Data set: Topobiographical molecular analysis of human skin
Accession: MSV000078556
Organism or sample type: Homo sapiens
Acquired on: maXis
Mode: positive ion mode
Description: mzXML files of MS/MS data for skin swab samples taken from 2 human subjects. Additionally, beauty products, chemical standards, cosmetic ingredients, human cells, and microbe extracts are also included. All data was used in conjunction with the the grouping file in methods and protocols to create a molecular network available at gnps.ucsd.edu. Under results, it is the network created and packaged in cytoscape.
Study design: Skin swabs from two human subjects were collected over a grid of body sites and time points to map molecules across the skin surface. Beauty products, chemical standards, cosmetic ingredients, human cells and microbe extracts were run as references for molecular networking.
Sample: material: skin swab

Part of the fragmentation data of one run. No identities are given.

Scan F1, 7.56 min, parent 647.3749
135.000 28
177.053 30
193.043 50
209.087 35
221.143 31
243.123 28
283.115 46
338.108 28
411.784 28
527.394 100

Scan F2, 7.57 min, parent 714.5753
133.086 13
283.263 100
284.267 28
352.923 9
485.343 14
697.508 13
703.496 18
712.017 12
712.515 11
713.014 15

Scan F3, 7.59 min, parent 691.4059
151.031 18
195.067 24
527.384 20
571.418 100
572.423 58
589.440 21
590.433 33
591.426 20
680.987 24
689.494 22

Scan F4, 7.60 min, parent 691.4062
221.145 17
241.096 17
265.107 17
384.269 19
571.420 100
572.416 26
590.421 18
591.432 20
612.525 17
680.966 19

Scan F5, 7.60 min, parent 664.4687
328.206 6
567.449 19
568.455 11
584.474 100
585.476 31
586.477 9
589.436 15
658.959 10
661.292 7
661.488 15

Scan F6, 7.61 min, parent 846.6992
173.152 78
175.161 52
233.179 48
289.236 50
337.104 46
347.280 48
407.320 46
691.366 59
765.525 52
829.631 100

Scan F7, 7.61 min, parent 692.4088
133.084 25
142.937 21
239.085 17
283.116 29
309.126 20
323.193 17
527.386 17
571.419 100
572.414 22
690.016 19

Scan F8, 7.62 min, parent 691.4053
133.085 18
239.087 19
269.188 17
344.219 18
571.415 100
572.422 25
590.435 18
611.471 26
612.480 53
650.926 17

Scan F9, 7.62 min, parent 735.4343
173.154 24
193.046 19
239.088 41
615.442 100
616.453 30
617.469 21
633.447 21
635.460 21
648.362 19
657.655 21

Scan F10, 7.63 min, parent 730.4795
105.033 5
259.113 5
605.393 5
615.444 25
633.455 100
634.043 5
634.458 41
635.455 15
636.453 7
727.448 8

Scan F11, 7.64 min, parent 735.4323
117.092 15
142.937 15
175.132 19
283.118 13
287.146 15
435.306 18
615.444 100
616.451 41
617.460 19
634.457 16

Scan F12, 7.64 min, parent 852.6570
173.157 50
174.158 37
202.137 30
231.196 63
388.235 30
621.418 31
760.583 100
848.652 63
849.658 58
850.681 40

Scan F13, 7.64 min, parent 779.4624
142.943 12
188.101 14
582.602 14
616.436 14
659.474 100
660.469 50
677.481 16
678.480 50
679.488 22
691.375 15

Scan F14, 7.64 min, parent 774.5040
571.422 4
659.463 9
673.542 4
674.535 5
677.483 100
678.485 37
679.495 4
699.531 4
771.030 4
772.781 4

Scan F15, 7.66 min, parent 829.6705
115.112 32
117.092 8
173.154 100
174.157 10
231.194 49
233.173 7
249.205 6
289.236 12
291.220 7
347.283 10

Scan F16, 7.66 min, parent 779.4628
309.271 37
441.227 58
530.086 35
621.828 35
659.470 100
660.463 88
679.480 54
714.748 46
726.312 35
751.888 39

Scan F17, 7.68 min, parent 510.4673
133.085 17
177.110 25
186.960 10
239.155 15
243.153 13
283.176 29
450.792 10
486.830 11
493.413 100
494.411 34

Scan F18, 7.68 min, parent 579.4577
133.084 37
166.090 42
177.113 39
338.102 49
415.216 33
441.225 100
462.830 36
570.920 69
571.401 52
573.394 64

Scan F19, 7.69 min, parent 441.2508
142.941 53
151.098 100
152.105 74
165.169 58
232.205 53
233.173 63
267.230 50
394.156 63
394.262 55
438.279 76

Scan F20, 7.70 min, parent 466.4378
133.085 15
144.119 12
177.112 13
215.138 11
239.146 58
299.292 21
343.316 12
375.164 11
449.382 100
450.384 45

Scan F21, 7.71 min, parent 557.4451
133.085 40
177.109 37
223.064 45
299.061 33
371.099 32
372.099 36
373.101 41
548.900 100
549.403 64
549.910 35

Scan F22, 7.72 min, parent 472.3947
205.124 86
247.009 100
454.337 73
469.351 86

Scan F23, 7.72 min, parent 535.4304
124.083 40
133.088 38
162.992 60
455.173 51
525.283 43
526.888 93
527.384 100
527.891 82
529.362 40
529.863 68

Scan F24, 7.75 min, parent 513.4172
117.086 12
133.086 21
177.109 12
314.316 18
504.875 100
505.380 77
505.874 24
507.348 35
507.852 15
510.399 15

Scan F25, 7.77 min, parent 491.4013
212.945 8
221.136 13
265.176 9
370.734 10
482.861 100
483.365 39
483.862 30
485.336 47
485.839 20
486.333 11

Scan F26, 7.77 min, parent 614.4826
111.121 27
133.086 56
155.107 26
243.156 24
261.129 28
464.851 24
605.942 44
606.439 33
606.914 35
612.500 100

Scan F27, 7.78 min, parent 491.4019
166.093 14
291.213 13
295.700 14
342.274 20
373.207 26
482.861 100
483.360 28
483.864 19
485.340 56
485.838 20

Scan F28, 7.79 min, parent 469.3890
133.086 13
232.136 10
340.220 14
460.847 100
461.350 37
462.311 12
462.359 18
462.856 11
463.327 45
463.829 27

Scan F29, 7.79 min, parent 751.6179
117.091 41
133.085 34
173.152 100
176.136 39
275.012 43
283.272 41
365.779 34
371.247 39
446.335 38
745.528 49

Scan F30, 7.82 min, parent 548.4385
133.083 13
134.093 10
177.112 12
230.159 11
406.760 11
442.833 13
539.895 100
540.395 34
541.404 16
542.872 28

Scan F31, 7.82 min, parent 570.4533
124.085 38
125.085 41
133.083 42
383.766 33
504.449 33
539.400 34
561.909 100
562.407 44
568.437 65
568.476 34

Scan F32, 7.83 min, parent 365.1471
314.189 100

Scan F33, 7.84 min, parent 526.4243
133.085 15
177.112 12
276.149 13
392.752 15
517.885 100
518.384 61
518.882 26
520.358 39
520.863 15
524.443 13

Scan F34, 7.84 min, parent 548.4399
133.087 44
199.121 23
254.148 23
335.252 26
471.353 25
539.891 100
540.402 46
540.409 55
540.889 24
542.372 43

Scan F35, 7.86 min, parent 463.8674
115.111 28
173.153 61
214.154 45
243.177 30
383.315 85
384.319 21
452.852 42
453.350 27
455.329 100
455.830 34

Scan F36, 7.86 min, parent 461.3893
117.091 28
173.154 43
243.177 25
361.332 31
383.314 100
384.316 25
452.851 78
453.351 46
455.329 56
455.827 26

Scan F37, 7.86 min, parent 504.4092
133.087 18
370.739 15
422.387 14
427.338 22
463.270 13
486.312 15
495.868 100
496.370 76
496.869 44
498.346 53

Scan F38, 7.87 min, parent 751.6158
115.111 26
117.091 28
141.908 12
168.123 12
173.154 43
534.140 14
737.512 12
744.075 19
749.407 18
749.535 100

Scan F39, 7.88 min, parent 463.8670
115.112 31
173.153 42
214.154 28
243.176 18
383.314 100
384.317 26
452.853 21
455.327 61
455.830 24
456.333 19

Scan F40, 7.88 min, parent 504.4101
133.086 13
195.116 12
405.356 12
427.343 22
495.868 100
496.370 66
496.873 31
497.368 13
498.350 41
498.849 12

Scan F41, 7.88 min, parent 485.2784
97.101 77
133.087 65
177.112 100
188.102 74
221.134 72
232.127 79
283.172 46
351.194 79
473.848 47
481.260 46

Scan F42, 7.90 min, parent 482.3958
133.085 20
383.315 61
384.316 22
465.334 20
473.857 100
474.357 81
474.854 43
476.334 64
476.836 48
477.332 29

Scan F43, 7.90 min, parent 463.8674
115.110 39
173.154 22
214.154 20
243.175 33
383.313 100
384.318 29
452.845 30
453.352 33
455.328 73
455.828 28

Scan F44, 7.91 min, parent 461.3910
173.154 58
361.334 32
362.333 39
383.314 100
451.843 31
452.849 68
453.351 38
454.317 37
455.330 45
455.831 37

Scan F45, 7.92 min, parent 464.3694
115.111 24
144.076 19
173.153 32
174.158 18
188.111 19
214.155 23
231.192 50
289.234 14
383.313 100
384.316 44

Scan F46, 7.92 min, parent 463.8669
115.111 35
173.153 44
211.136 13
214.156 33
383.311 100
384.318 36
454.318 31
454.823 20
455.327 84
455.832 38

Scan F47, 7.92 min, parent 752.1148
115.111 50
117.092 55
173.155 100
289.235 50
487.329 41
743.048 62
748.578 43
749.402 52
749.531 67
750.550 62

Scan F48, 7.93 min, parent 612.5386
133.086 22
177.112 46
221.134 28
328.208 21
357.337 25
371.224 39
519.314 26
595.478 100
596.486 56
597.478 36

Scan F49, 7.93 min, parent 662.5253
145.123 100
204.996 27
289.101 32
289.240 60
321.276 32
433.338 28
642.501 41
658.547 29
659.260 35
659.542 46

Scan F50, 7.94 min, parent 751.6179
115.112 67
173.153 100
175.129 38
231.196 83
233.173 64
337.105 40
371.243 53
573.305 38
743.560 41
746.040 43

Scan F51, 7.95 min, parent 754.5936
115.112 8
117.091 5
173.153 15
365.137 7
405.317 6
745.555 9
751.576 72
752.075 100
752.574 34
753.086 8

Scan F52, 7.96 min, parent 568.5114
133.086 20
177.112 16
221.138 11
313.308 10
314.309 11
327.202 12
357.338 9
551.451 100
552.456 26
553.452 14

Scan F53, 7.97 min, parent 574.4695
137.090 59
223.134 59
246.935 65
355.179 76
474.732 62
538.107 68
554.458 76
555.452 100
565.397 68
571.486 79

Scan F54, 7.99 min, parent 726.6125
133.087 30
148.094 29
179.175 29
207.139 33
265.165 49
290.719 30
441.260 31
709.546 100
710.548 82
721.139 30

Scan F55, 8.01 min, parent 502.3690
133.085 5
177.111 4
195.122 23
196.129 4
223.096 3
343.322 4
405.357 100
406.361 24
407.361 4
422.383 11

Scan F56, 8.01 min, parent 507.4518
133.085 9
283.178 5
313.308 4
405.354 4
406.359 5
427.339 100
428.343 34
429.346 7
468.794 5
485.813 4

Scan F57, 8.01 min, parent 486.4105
133.087 14
143.076 10
174.141 10
177.112 16
195.122 26
196.127 20
229.120 10
405.356 100
406.363 25
450.408 10

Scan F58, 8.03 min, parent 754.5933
115.080 6
115.112 8
173.153 16
233.175 13
744.056 7
751.575 93
752.075 100
752.157 7
752.578 52
753.074 18

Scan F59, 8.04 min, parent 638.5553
117.088 12
133.083 16
139.146 12
177.113 21
283.175 12
353.210 16
383.355 16
621.491 100
622.494 38
623.496 24

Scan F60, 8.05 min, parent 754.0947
115.113 9
117.090 10
173.153 19
231.196 5
298.734 5
743.055 8
743.555 7
751.571 82
752.073 100
752.579 40

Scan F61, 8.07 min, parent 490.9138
115.112 29
173.154 41
214.154 17
231.193 17
269.718 17
481.871 100
482.374 41
482.871 22
484.349 72
484.853 34

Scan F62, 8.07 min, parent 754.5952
115.074 6
115.111 20
173.153 15
174.156 6
175.132 9
743.557 9
751.572 87
752.073 100
752.571 61
753.075 16

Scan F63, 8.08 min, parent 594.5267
133.087 33
177.110 8
178.118 10
221.139 8
265.164 11
327.202 14
339.328 8
577.467 100
578.470 33
579.469 10

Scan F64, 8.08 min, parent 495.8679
173.154 36
214.156 33
243.176 36
272.196 23
484.349 55
484.851 69
485.352 22
492.861 96
493.364 100
493.866 32

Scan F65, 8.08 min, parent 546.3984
177.111 7
239.150 12
283.169 8
449.382 100
450.387 25
451.391 9
466.409 44
467.410 9
533.440 9
543.393 12

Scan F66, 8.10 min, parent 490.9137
115.112 33
173.154 51
214.156 22
231.195 20
272.197 23
481.872 100
482.374 69
482.875 25
484.349 81
484.852 47

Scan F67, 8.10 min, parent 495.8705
173.153 54
214.155 28
243.178 29
272.197 18
484.349 58
484.851 66
485.352 41
492.864 100
493.366 84
493.868 30

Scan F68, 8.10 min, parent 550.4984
177.112 20
221.138 11
283.176 22
449.389 12
451.388 17
467.413 12
471.367 100
472.367 41
533.441 94
534.445 34

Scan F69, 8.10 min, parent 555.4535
98.101 47
265.158 47
406.244 45
464.504 47
472.369 100
473.375 71
485.852 51
491.437 51
535.444 51
536.465 49

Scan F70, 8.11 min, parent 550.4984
133.086 15
177.111 9
449.384 13
450.384 22
451.386 10
471.365 100
472.370 36
533.441 68
534.443 35
535.443 9

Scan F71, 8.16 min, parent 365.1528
193.157 69
242.846 93
243.099 100
295.259 72

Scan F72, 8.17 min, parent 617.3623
142.941 41
177.119 28
195.059 31
328.937 26
493.391 29
497.384 29
537.365 27
537.433 31
538.467 100
572.420 44

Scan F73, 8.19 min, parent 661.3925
117.097 31
142.938 29
193.132 32
239.083 52
351.210 31
421.362 32
541.336 27
541.406 100
581.383 33
659.453 35

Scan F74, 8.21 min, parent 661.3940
133.083 28
142.937 26
239.083 41
541.410 100
542.410 35
543.415 28
581.402 31
581.454 27
582.493 40
651.458 24

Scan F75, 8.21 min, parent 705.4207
173.150 23
249.067 24
281.785 24
322.889 28
365.137 44
366.130 39
582.497 35
585.434 100
586.434 28
605.446 25

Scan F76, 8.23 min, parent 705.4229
265.100 19
323.375 20
365.132 57
366.144 32
582.490 28
583.491 21
585.434 100
586.438 43
605.435 20
625.495 21

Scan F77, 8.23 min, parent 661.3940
142.937 30
239.085 35
243.120 19
265.102 21
283.113 23
309.130 23
541.409 100
542.406 53
581.449 47
582.486 50

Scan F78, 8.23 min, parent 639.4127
166.129 9
232.063 6
316.278 7
428.281 7
515.395 9
557.825 8
559.418 100
560.420 49
561.420 11
588.919 8

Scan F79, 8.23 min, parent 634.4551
133.085 11
265.170 8
443.853 10
537.434 20
538.437 12
554.461 100
555.466 49
556.471 13
559.411 13
606.328 9

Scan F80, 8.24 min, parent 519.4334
115.111 18
117.091 20
173.152 34
233.175 13
269.719 15
510.892 100
511.394 64
511.895 16
513.370 33
513.867 22

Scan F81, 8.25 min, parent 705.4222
239.090 16
243.119 18
283.113 20
309.126 17
365.138 24
542.404 21
582.503 16
585.437 100
586.438 35
625.497 17

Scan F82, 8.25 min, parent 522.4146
115.112 31
117.090 27
173.153 52
214.154 27
510.894 84
511.391 100
513.372 96
513.873 33
519.404 60
519.907 35

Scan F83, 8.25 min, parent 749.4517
173.154 69
231.196 44
269.718 41
289.236 30
298.742 37
327.762 35
629.460 100
630.469 36
649.483 36
743.567 40

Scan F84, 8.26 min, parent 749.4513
173.155 58
214.155 20
231.197 36
233.175 21
243.174 24
269.719 31
347.276 33
629.457 100
630.468 25
743.562 21

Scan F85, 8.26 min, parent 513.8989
115.113 51
173.153 100
175.132 38
231.196 49
243.176 38
269.719 52
270.221 37
510.895 84
511.393 31
511.893 44

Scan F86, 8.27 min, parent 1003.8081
115.111 46
117.090 16
173.153 100
231.196 65
233.175 25
289.236 44
906.674 57
911.621 30
912.629 23
986.625 16

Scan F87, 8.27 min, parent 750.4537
115.110 25
173.154 77
231.195 26
269.719 38
298.741 37
328.271 25
347.277 22
629.461 100
630.463 44
743.065 21

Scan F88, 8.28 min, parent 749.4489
173.152 89
231.194 44
243.177 37
269.717 61
298.739 39
405.313 38
629.459 100
630.461 39
648.481 39
743.561 45

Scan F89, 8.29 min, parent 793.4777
178.115 15
284.170 13
285.294 14
629.468 15
673.485 100
674.492 24
692.497 48
693.507 17
747.870 14
791.580 31

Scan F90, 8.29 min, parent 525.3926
173.154 20
214.158 13
243.176 17
272.197 13
513.874 38
514.372 28
521.883 43
522.386 100
522.886 47
523.387 14

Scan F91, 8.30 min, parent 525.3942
115.111 13
173.154 16
214.154 17
513.369 15
513.871 49
514.374 18
521.883 28
522.385 100
522.887 52
523.390 15

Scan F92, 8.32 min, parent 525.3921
173.154 23
214.155 17
243.177 12
272.197 12
513.373 25
513.873 39
514.375 26
521.885 44
522.387 100
522.888 62

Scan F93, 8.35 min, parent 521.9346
115.111 22
173.153 59
231.195 23
233.176 20
510.893 100
511.396 66
513.371 59
513.871 38
519.405 61
519.907 32

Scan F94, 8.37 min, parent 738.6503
117.092 11
145.122 100
146.123 13
217.180 39
289.235 29
290.239 14
361.293 17
433.355 24
721.585 14
722.594 9

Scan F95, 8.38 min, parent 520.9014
117.089 38
173.155 58
231.195 34
510.893 85
511.393 65
511.896 42
513.371 100
513.874 46
514.367 32
518.898 42

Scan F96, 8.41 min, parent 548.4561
173.154 21
289.233 14
291.213 12
298.734 16
511.394 12
539.911 100
540.415 51
540.916 14
542.387 41
542.898 21

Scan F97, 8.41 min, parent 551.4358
173.155 37
233.173 44
301.217 42
539.913 75
540.412 54
540.914 61
542.398 35
548.427 95
548.932 100
549.427 60

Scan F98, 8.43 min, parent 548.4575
115.112 22
117.092 16
173.154 32
231.195 15
298.742 24
539.912 100
540.416 62
540.919 40
542.390 36
542.893 23

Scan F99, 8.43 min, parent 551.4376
173.152 32
231.194 36
539.912 34
540.415 51
540.918 44
542.390 53
548.427 89
548.931 100
549.429 72
549.930 31

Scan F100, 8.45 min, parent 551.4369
115.110 32
173.154 33
539.913 100
540.415 84
540.919 50
542.389 54
542.893 36
548.426 99
548.928 98
549.430 72
